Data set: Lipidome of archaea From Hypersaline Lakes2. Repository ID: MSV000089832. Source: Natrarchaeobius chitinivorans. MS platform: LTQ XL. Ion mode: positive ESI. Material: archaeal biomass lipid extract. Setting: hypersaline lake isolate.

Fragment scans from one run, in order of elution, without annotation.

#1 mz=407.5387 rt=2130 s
**DOMINANT, over 60%** 389.101
**MAJOR, 25 to 60%** 271.250
**MINOR, 5 to 25%** 133.145 / 177.163 / 220.156 / 249.878 / 266.204 / 270.099 / 304.306 / 346.297 / 348.671 / 363.199 / 384.955 / 390.188 / 391.298

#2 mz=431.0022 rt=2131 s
**DOMINANT, over 60%** 362.959
**MINOR, 5 to 25%** 227.082 / 295.025 / 412.279
**TRACE, up to 5%** 363.971 / 413.255

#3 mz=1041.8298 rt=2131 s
**DOMINANT, over 60%** 1023.870
**MAJOR, 25 to 60%** 1009.916 / 1024.854
**MINOR, 5 to 25%** 249.163 / 1010.969

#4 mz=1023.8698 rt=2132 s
**DOMINANT, over 60%** 249.099 / 599.433 / 655.516
**MAJOR, 25 to 60%** 231.106 / 673.475
**MINOR, 5 to 25%** 305.286 / 408.688 / 427.133 / 443.468 / 505.381 / 519.618 / 600.519 / 656.566 / 793.809
**TRACE, up to 5%** 216.930 / 1005.629

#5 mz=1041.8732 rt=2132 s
**DOMINANT, over 60%** 1023.860
**MAJOR, 25 to 60%** 1009.860 / 1024.800
**MINOR, 5 to 25%** 249.105 / 1010.832

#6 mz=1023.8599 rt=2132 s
**DOMINANT, over 60%** 249.131 / 599.479 / 655.570
**MAJOR, 25 to 60%** 407.496
**MINOR, 5 to 25%** 217.002 / 230.926 / 408.429 / 427.412 / 519.497 / 561.523 / 600.532 / 641.662 / 656.700 / 673.331 / 674.577
**TRACE, up to 5%** 409.278 / 775.550

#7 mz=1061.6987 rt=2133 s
**DOMINANT, over 60%** 353.380 / 441.347 / 529.249 / 811.657 / 1017.707
**MAJOR, 25 to 60%** 265.160 / 339.290 / 383.320 / 397.172 / 485.471 / 559.577 / 617.480 / 709.711 / 753.692 / 823.542 / 841.829 / 929.435 / 973.718

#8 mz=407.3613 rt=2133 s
**DOMINANT, over 60%** 360.391

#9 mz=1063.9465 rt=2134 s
**DOMINANT, over 60%** 271.090 / 815.996 / 895.920 / 1031.926
**MAJOR, 25 to 60%** 817.089 / 897.017 / 951.954 / 1032.951 / 1045.913 / 1046.932
**MINOR, 5 to 25%** 289.075 / 527.537 / 818.094 / 898.029 / 953.010 / 1034.048 / 1047.946 / 1061.945

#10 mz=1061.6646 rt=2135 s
**DOMINANT, over 60%** 973.855
**MAJOR, 25 to 60%** 265.281 / 309.278 / 353.316 / 383.409 / 441.244 / 485.419 / 529.381 / 661.179 / 811.619 / 1017.876 / 1018.896
**MINOR, 5 to 25%** 397.300 / 547.527 / 573.484 / 617.474 / 691.291 / 841.714

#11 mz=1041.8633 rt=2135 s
**DOMINANT, over 60%** 1023.803
**MAJOR, 25 to 60%** 1009.801 / 1024.824
**MINOR, 5 to 25%** 249.096 / 1010.837

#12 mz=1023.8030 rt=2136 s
**DOMINANT, over 60%** 249.046 / 599.494 / 655.585
**MINOR, 5 to 25%** 217.054 / 231.130 / 389.264 / 427.467 / 505.496 / 519.609 / 561.623 / 600.501 / 656.497 / 673.548 / 674.447 / 793.547
**TRACE, up to 5%** 520.484

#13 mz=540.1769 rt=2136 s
**DOMINANT, over 60%** 406.411 / 414.781
**MAJOR, 25 to 60%** 415.507
**MINOR, 5 to 25%** 133.128 / 177.193 / 199.168 / 221.238 / 229.758 / 243.231 / 251.820 / 339.368 / 353.220 / 354.716 / 376.935 / 383.281 / 398.711 / 496.022 / 518.096

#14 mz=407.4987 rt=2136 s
**DOMINANT, over 60%** 360.421
**MAJOR, 25 to 60%** 361.348

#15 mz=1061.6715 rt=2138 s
**DOMINANT, over 60%** 309.228 / 383.338 / 397.374 / 485.448 / 573.546 / 811.679 / 1017.675
**MAJOR, 25 to 60%** 265.266 / 353.331 / 381.355 / 441.261 / 486.223 / 529.389 / 530.359 / 603.425 / 705.535 / 779.659 / 973.685

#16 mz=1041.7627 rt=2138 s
**DOMINANT, over 60%** 1023.847
**MAJOR, 25 to 60%** 1009.900 / 1024.819
**MINOR, 5 to 25%** 249.031 / 1010.930

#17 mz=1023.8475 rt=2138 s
**DOMINANT, over 60%** 249.082 / 599.498 / 655.650
**MAJOR, 25 to 60%** 407.478 / 673.427
**MINOR, 5 to 25%** 217.141 / 231.047 / 425.462 / 505.485 / 519.529 / 641.628 / 656.574 / 793.762
**TRACE, up to 5%** 221.145 / 351.005 / 409.390

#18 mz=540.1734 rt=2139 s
**DOMINANT, over 60%** 406.474 / 415.001
**MINOR, 5 to 25%** 133.129 / 177.165 / 221.246 / 251.772 / 265.130 / 273.833 / 354.725 / 376.920 / 518.042
**TRACE, up to 5%** 383.405 / 398.782 / 407.479 / 495.847 / 520.506

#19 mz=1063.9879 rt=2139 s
**DOMINANT, over 60%** 271.068 / 895.881 / 1031.916 / 1032.998 / 1046.037
**MAJOR, 25 to 60%** 527.479 / 815.885 / 816.958 / 896.916 / 951.989 / 953.054 / 1046.977
**MINOR, 5 to 25%** 289.111 / 528.499 / 898.005 / 1034.027 / 1047.922 / 1061.848

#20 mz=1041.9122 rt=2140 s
**DOMINANT, over 60%** 1023.836
**MAJOR, 25 to 60%** 1009.844 / 1024.848
**MINOR, 5 to 25%** 249.090 / 1010.948

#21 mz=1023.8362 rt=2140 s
**DOMINANT, over 60%** 249.116 / 599.460 / 655.598
**MAJOR, 25 to 60%** 673.475
**MINOR, 5 to 25%** 217.098 / 231.107 / 281.343 / 427.423 / 443.160 / 505.490 / 519.596 / 561.832 / 600.406 / 641.595 / 656.628 / 674.541
**TRACE, up to 5%** 794.805

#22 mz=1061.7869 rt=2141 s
**DOMINANT, over 60%** 309.301 / 383.149 / 397.260 / 441.437 / 811.494 / 1017.677
**MAJOR, 25 to 60%** 221.185 / 485.419 / 529.394 / 573.422 / 661.534 / 705.447 / 723.599 / 735.447 / 823.501 / 841.759
**MINOR, 5 to 25%** 311.337 / 617.400

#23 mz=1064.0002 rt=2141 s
**DOMINANT, over 60%** 1063.998
**MAJOR, 25 to 60%** 271.048 / 895.871 / 1031.939
**MINOR, 5 to 25%** 527.510 / 815.918 / 816.916 / 896.947 / 952.028 / 953.136 / 1033.020 / 1046.067 / 1047.033 / 1061.839
**TRACE, up to 5%** 289.125 / 898.013 / 1034.060 / 1047.936

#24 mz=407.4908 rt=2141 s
**DOMINANT, over 60%** 360.407
**MAJOR, 25 to 60%** 361.390

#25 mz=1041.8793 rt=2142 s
**DOMINANT, over 60%** 1023.820
**MAJOR, 25 to 60%** 1009.786 / 1024.800
**MINOR, 5 to 25%** 249.141 / 1010.852

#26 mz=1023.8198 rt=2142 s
**DOMINANT, over 60%** 249.037 / 599.577 / 655.458
**MAJOR, 25 to 60%** 407.665 / 673.568
**MINOR, 5 to 25%** 217.076 / 231.139 / 253.230 / 281.094 / 408.494 / 443.335 / 505.557 / 519.606 / 600.502 / 656.527 / 674.492
**TRACE, up to 5%** 641.493 / 991.744

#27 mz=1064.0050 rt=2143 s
**DOMINANT, over 60%** 271.071 / 895.946 / 1031.857
**MAJOR, 25 to 60%** 816.078 / 817.035 / 896.959 / 951.908 / 952.951 / 1032.914 / 1045.864 / 1046.950
**MINOR, 5 to 25%** 289.088 / 527.643 / 528.661 / 695.485 / 897.988 / 1034.044 / 1062.083

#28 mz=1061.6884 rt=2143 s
**DOMINANT, over 60%** 265.143 / 309.335 / 339.387 / 441.407 / 485.434 / 811.697 / 973.879 / 1017.827
**MAJOR, 25 to 60%** 353.333 / 381.390 / 397.334 / 573.448 / 617.378 / 661.532 / 735.725 / 749.540 / 753.658 / 754.752

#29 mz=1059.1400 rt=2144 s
**DOMINANT, over 60%** 406.492 / 922.076 / 922.979 / 1038.836
**MAJOR, 25 to 60%** 990.734 / 1039.852 / 1042.097 / 1056.810
**MINOR, 5 to 25%** 407.469 / 786.833 / 921.412 / 923.889 / 953.534 / 983.306 / 1010.424 / 1021.750 / 1025.865 / 1035.385

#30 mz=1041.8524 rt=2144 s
**DOMINANT, over 60%** 1023.773
**MAJOR, 25 to 60%** 1009.838 / 1024.809
**MINOR, 5 to 25%** 249.015 / 1010.794

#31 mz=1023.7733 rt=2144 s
**DOMINANT, over 60%** 249.069 / 407.499 / 599.422 / 655.517
**MAJOR, 25 to 60%** 231.070 / 673.416
**MINOR, 5 to 25%** 409.343 / 427.385 / 505.497 / 519.546 / 561.456 / 600.384 / 656.665
**TRACE, up to 5%** 217.193

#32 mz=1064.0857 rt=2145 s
**DOMINANT, over 60%** 271.088 / 895.883 / 1031.964
**MAJOR, 25 to 60%** 527.467 / 815.957 / 816.975 / 896.966 / 952.034 / 953.073 / 1033.004 / 1046.001 / 1047.039
**MINOR, 5 to 25%** 289.057 / 528.551 / 898.014 / 1034.063 / 1047.997 / 1061.914

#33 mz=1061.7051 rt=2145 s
**DOMINANT, over 60%** 397.290 / 441.387 / 485.234 / 811.497 / 973.703
**MAJOR, 25 to 60%** 265.151 / 309.284 / 339.231 / 353.305 / 355.288 / 573.361 / 661.423 / 705.487 / 709.782 / 735.163 / 929.778 / 1017.401 / 1018.137

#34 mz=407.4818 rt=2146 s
**DOMINANT, over 60%** 362.413 / 389.061
**MAJOR, 25 to 60%** 391.338
**MINOR, 5 to 25%** 177.144 / 210.268 / 221.254 / 221.893 / 243.278 / 250.152 / 266.218 / 309.225 / 339.186 / 341.102 / 388.174
**TRACE, up to 5%** 272.949 / 347.214 / 363.223 / 387.429

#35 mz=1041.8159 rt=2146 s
**DOMINANT, over 60%** 1023.868
**MAJOR, 25 to 60%** 1009.831 / 1024.797
**MINOR, 5 to 25%** 249.051 / 1010.906

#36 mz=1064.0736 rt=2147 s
**DOMINANT, over 60%** 271.063 / 895.973 / 1031.905
**MAJOR, 25 to 60%** 527.557 / 816.004 / 817.009 / 896.922 / 951.903 / 1032.910 / 1045.976 / 1047.030
**MINOR, 5 to 25%** 289.070 / 817.900 / 897.943 / 952.895 / 953.925 / 1034.008 / 1061.933

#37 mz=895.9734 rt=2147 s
**DOMINANT, over 60%** 815.938
**MAJOR, 25 to 60%** 817.057
**MINOR, 5 to 25%** 527.525 / 798.080 / 818.017

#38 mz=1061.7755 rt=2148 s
**DOMINANT, over 60%** 529.335 / 811.516
**MAJOR, 25 to 60%** 309.043 / 353.298 / 355.422 / 383.294 / 397.159 / 441.513 / 485.299 / 573.491 / 661.638 / 812.708 / 929.580 / 973.824 / 1017.677 / 1018.773
**MINOR, 5 to 25%** 265.113 / 603.664

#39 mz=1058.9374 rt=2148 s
**DOMINANT, over 60%** 406.386 / 922.903 / 1039.117 / 1039.872 / 1057.244
**MAJOR, 25 to 60%** 922.053 / 1022.178 / 1032.464 / 1033.504 / 1040.781 / 1056.303
**MINOR, 5 to 25%** 673.650 / 835.814 / 920.320 / 1023.809 / 1025.481 / 1026.377 / 1027.240

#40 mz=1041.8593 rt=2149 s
**DOMINANT, over 60%** 1023.828
**MAJOR, 25 to 60%** 1009.876 / 1024.816
**MINOR, 5 to 25%** 249.122 / 1010.910

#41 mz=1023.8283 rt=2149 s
**DOMINANT, over 60%** 249.149 / 599.373 / 655.495
**MAJOR, 25 to 60%** 673.552
**MINOR, 5 to 25%** 217.151 / 231.148 / 408.465 / 427.448 / 505.605 / 519.622 / 561.579 / 600.436 / 641.392 / 656.535 / 674.647 / 793.674

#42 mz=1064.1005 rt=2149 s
**DOMINANT, over 60%** 271.131 / 895.834 / 1031.941
**MAJOR, 25 to 60%** 527.495 / 815.927 / 816.899 / 896.915 / 951.916 / 953.025 / 1032.959 / 1045.925 / 1047.013
**MINOR, 5 to 25%** 289.121 / 695.552 / 897.946 / 954.056 / 1034.096 / 1061.885

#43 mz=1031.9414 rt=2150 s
**DOMINANT, over 60%** 1031.933
**MINOR, 5 to 25%** 256.994 / 527.598 / 815.844 / 995.331
**TRACE, up to 5%** 528.727 / 529.680 / 663.478 / 797.915 / 816.845 / 952.117

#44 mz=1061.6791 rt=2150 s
**DOMINANT, over 60%** 339.266 / 353.296 / 397.256 / 811.632
**MAJOR, 25 to 60%** 265.328 / 383.057 / 469.561 / 529.487 / 573.458 / 617.327 / 647.481 / 780.184 / 973.726 / 1018.005
**MINOR, 5 to 25%** 221.221 / 381.378 / 441.397 / 513.624

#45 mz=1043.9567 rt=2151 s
**DOMINANT, over 60%** 1023.825
**MAJOR, 25 to 60%** 1009.844 / 1024.828
**MINOR, 5 to 25%** 249.054 / 1010.877 / 1011.864 / 1025.752

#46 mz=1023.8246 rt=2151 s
**DOMINANT, over 60%** 248.981 / 599.384 / 655.625
**MAJOR, 25 to 60%** 505.537 / 656.715 / 673.435
**MINOR, 5 to 25%** 231.023 / 347.327 / 519.605 / 561.542 / 600.549 / 641.571 / 674.562 / 793.651 / 794.734
**TRACE, up to 5%** 216.983 / 642.849

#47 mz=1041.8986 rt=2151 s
**DOMINANT, over 60%** 1023.878
**MAJOR, 25 to 60%** 1009.807 / 1024.818
**MINOR, 5 to 25%** 249.061 / 1010.891 / 1023.273

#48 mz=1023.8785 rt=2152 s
**DOMINANT, over 60%** 249.019 / 599.428 / 655.492
**MAJOR, 25 to 60%** 673.616
**MINOR, 5 to 25%** 217.090 / 231.113 / 263.181 / 267.286 / 425.332 / 427.693 / 505.592 / 519.577 / 600.494 / 656.544 / 793.565
**TRACE, up to 5%** 674.782

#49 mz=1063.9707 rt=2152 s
**DOMINANT, over 60%** 1063.977
**MAJOR, 25 to 60%** 271.068 / 895.942 / 1031.857
**MINOR, 5 to 25%** 527.546 / 816.046 / 817.047 / 897.008 / 951.952 / 953.009 / 1032.933 / 1033.924 / 1045.840 / 1047.001
**TRACE, up to 5%** 289.143 / 713.578 / 897.799 / 1062.045

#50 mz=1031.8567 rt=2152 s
**DOMINANT, over 60%** 527.673 / 815.979
**MAJOR, 25 to 60%** 257.119 / 816.946
**MINOR, 5 to 25%** 239.161 / 663.530 / 681.802 / 877.732 / 878.993

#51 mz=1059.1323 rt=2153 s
**DOMINANT, over 60%** 1039.971 / 1057.193
**MAJOR, 25 to 60%** 816.541 / 922.227 / 922.952 / 990.783 / 1022.398 / 1036.026
**MINOR, 5 to 25%** 394.764 / 664.611 / 676.869 / 713.636 / 904.467 / 991.646 / 1000.370 / 1033.106 / 1039.361 / 1040.970

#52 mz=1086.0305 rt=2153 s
**DOMINANT, over 60%** 292.989
**MAJOR, 25 to 60%** 917.959 / 1067.958 / 1083.879 / 1086.026
**MINOR, 5 to 25%** 261.046 / 918.975 / 1053.899 / 1054.949 / 1068.899
**TRACE, up to 5%** 920.037 / 952.053 / 1067.343 / 1069.916

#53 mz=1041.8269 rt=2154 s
**DOMINANT, over 60%** 1023.870
**MAJOR, 25 to 60%** 1009.873 / 1024.921
**MINOR, 5 to 25%** 249.082 / 1010.856 / 1023.257

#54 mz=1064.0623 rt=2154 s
**DOMINANT, over 60%** 271.144 / 815.932 / 895.892 / 1031.921
**MAJOR, 25 to 60%** 817.040 / 896.925 / 951.986 / 952.979 / 1032.874 / 1045.938 / 1046.850
**MINOR, 5 to 25%** 289.078 / 527.485 / 695.576 / 898.005 / 1033.968 / 1048.007 / 1061.946

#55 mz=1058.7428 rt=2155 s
**DOMINANT, over 60%** 1038.820
**MAJOR, 25 to 60%** 1039.884
**MINOR, 5 to 25%** 406.381 / 643.569 / 713.527 / 815.937 / 816.990 / 846.825 / 921.842 / 922.942 / 1025.040 / 1040.901 / 1043.950 / 1055.817
**TRACE, up to 5%** 353.342 / 357.425 / 802.139 / 931.995

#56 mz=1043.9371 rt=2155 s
**DOMINANT, over 60%** 1023.856
**MAJOR, 25 to 60%** 1009.850 / 1010.855 / 1024.829
**MINOR, 5 to 25%** 249.160 / 1011.871 / 1025.868

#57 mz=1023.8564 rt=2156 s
**DOMINANT, over 60%** 249.112 / 599.393 / 655.493
**MAJOR, 25 to 60%** 407.477 / 673.503
**MINOR, 5 to 25%** 217.168 / 231.155 / 408.487 / 427.353 / 519.668 / 600.452 / 656.647 / 674.555 / 793.954
**TRACE, up to 5%** 347.321 / 641.520

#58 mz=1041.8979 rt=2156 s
**DOMINANT, over 60%** 1023.802
**MAJOR, 25 to 60%** 1009.783 / 1024.841
**MINOR, 5 to 25%** 249.091 / 1010.942

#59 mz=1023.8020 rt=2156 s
**DOMINANT, over 60%** 249.072 / 599.560 / 655.512
**MINOR, 5 to 25%** 217.161 / 231.201 / 305.050 / 408.666 / 505.584 / 519.552 / 600.427 / 656.647 / 673.441
**TRACE, up to 5%** 581.407 / 991.755

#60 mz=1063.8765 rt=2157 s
**DOMINANT, over 60%** 271.072 / 815.954 / 895.864 / 1031.980
**MAJOR, 25 to 60%** 527.460 / 816.917 / 896.931 / 951.992 / 953.047 / 1032.975 / 1046.017 / 1046.994
**MINOR, 5 to 25%** 289.154 / 528.510 / 713.538 / 898.074 / 1033.892 / 1061.799

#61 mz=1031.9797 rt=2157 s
**DOMINANT, over 60%** 257.118 / 527.395
**MAJOR, 25 to 60%** 663.642 / 816.991
**MINOR, 5 to 25%** 528.654 / 607.484 / 664.608 / 798.953 / 805.549 / 815.978 / 877.971 / 951.886 / 995.721 / 1014.673 / 1030.067

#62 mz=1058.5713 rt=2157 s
**DOMINANT, over 60%** 1038.665
**MINOR, 5 to 25%** 406.443 / 487.549 / 713.544 / 817.137 / 1039.656 / 1040.595 / 1055.870 / 1056.740
**TRACE, up to 5%** 575.661 / 981.892 / 988.871 / 994.838 / 1034.569

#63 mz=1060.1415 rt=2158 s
**DOMINANT, over 60%** 1057.942
**MINOR, 5 to 25%** 406.481 / 713.654 / 893.988
**TRACE, up to 5%** 1029.941

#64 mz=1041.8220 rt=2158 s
**DOMINANT, over 60%** 1023.815
**MAJOR, 25 to 60%** 1009.868 / 1024.890
**MINOR, 5 to 25%** 249.017 / 1010.840

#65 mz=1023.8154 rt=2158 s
**DOMINANT, over 60%** 249.055 / 599.420 / 655.612
**MAJOR, 25 to 60%** 407.498 / 673.537
**MINOR, 5 to 25%** 231.058 / 305.123 / 427.011 / 427.694 / 505.604 / 519.416 / 641.440 / 656.716
**TRACE, up to 5%** 561.573

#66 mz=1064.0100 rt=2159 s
**DOMINANT, over 60%** 1064.002
**MAJOR, 25 to 60%** 271.034 / 895.934 / 1031.902
**MINOR, 5 to 25%** 527.504 / 815.899 / 816.965 / 897.015 / 952.037 / 952.971 / 1032.902 / 1033.831 / 1045.938 / 1046.885 / 1061.957
**TRACE, up to 5%** 695.652 / 713.590 / 1047.974

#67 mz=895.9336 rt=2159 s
**DOMINANT, over 60%** 816.026 / 817.071 / 894.103
**MINOR, 5 to 25%** 527.479 / 528.347 / 798.024 / 799.203 / 818.286 / 823.039

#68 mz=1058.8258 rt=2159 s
**DOMINANT, over 60%** 1038.674
**MAJOR, 25 to 60%** 1039.747
**MINOR, 5 to 25%** 406.340 / 713.659 / 816.052 / 816.938 / 921.792 / 922.904 / 1024.241 / 1026.587 / 1034.392 / 1041.924 / 1048.530 / 1056.128
**TRACE, up to 5%** 643.438 / 988.125

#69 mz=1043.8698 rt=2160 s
**DOMINANT, over 60%** 1023.851 / 1024.792
**MAJOR, 25 to 60%** 1009.857 / 1010.870
**MINOR, 5 to 25%** 249.047 / 1011.837 / 1025.790

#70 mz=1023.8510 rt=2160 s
**DOMINANT, over 60%** 249.083 / 599.393 / 655.545
**MAJOR, 25 to 60%** 656.616 / 673.480
**MINOR, 5 to 25%** 231.068 / 389.476 / 408.685 / 505.572 / 519.512 / 600.387 / 641.652 / 674.582
**TRACE, up to 5%** 217.065

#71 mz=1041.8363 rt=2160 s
**DOMINANT, over 60%** 1023.771
**MAJOR, 25 to 60%** 1009.858 / 1024.881
**MINOR, 5 to 25%** 249.079 / 1010.851

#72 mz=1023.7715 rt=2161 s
**DOMINANT, over 60%** 249.076 / 599.443 / 655.423
**MAJOR, 25 to 60%** 673.463
**MINOR, 5 to 25%** 217.118 / 231.054 / 305.077 / 427.374 / 505.454 / 519.696 / 600.510 / 641.446 / 653.606 / 656.468 / 775.718 / 793.625
**TRACE, up to 5%** 405.769 / 561.336

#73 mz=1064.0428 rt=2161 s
**DOMINANT, over 60%** 271.043 / 815.986 / 895.966 / 1031.854
**MAJOR, 25 to 60%** 527.557 / 817.070 / 896.952 / 951.871 / 952.909 / 1032.886 / 1045.865 / 1046.907 / 1062.004
**MINOR, 5 to 25%** 289.081 / 695.464 / 713.654 / 897.996 / 1033.890

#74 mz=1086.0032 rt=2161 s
**DOMINANT, over 60%** 293.048
**MAJOR, 25 to 60%** 917.879 / 1068.018
**MINOR, 5 to 25%** 260.969 / 918.845 / 919.966 / 951.908 / 1053.964 / 1055.002 / 1068.943 / 1083.894
**TRACE, up to 5%** 294.116 / 549.387 / 1069.937
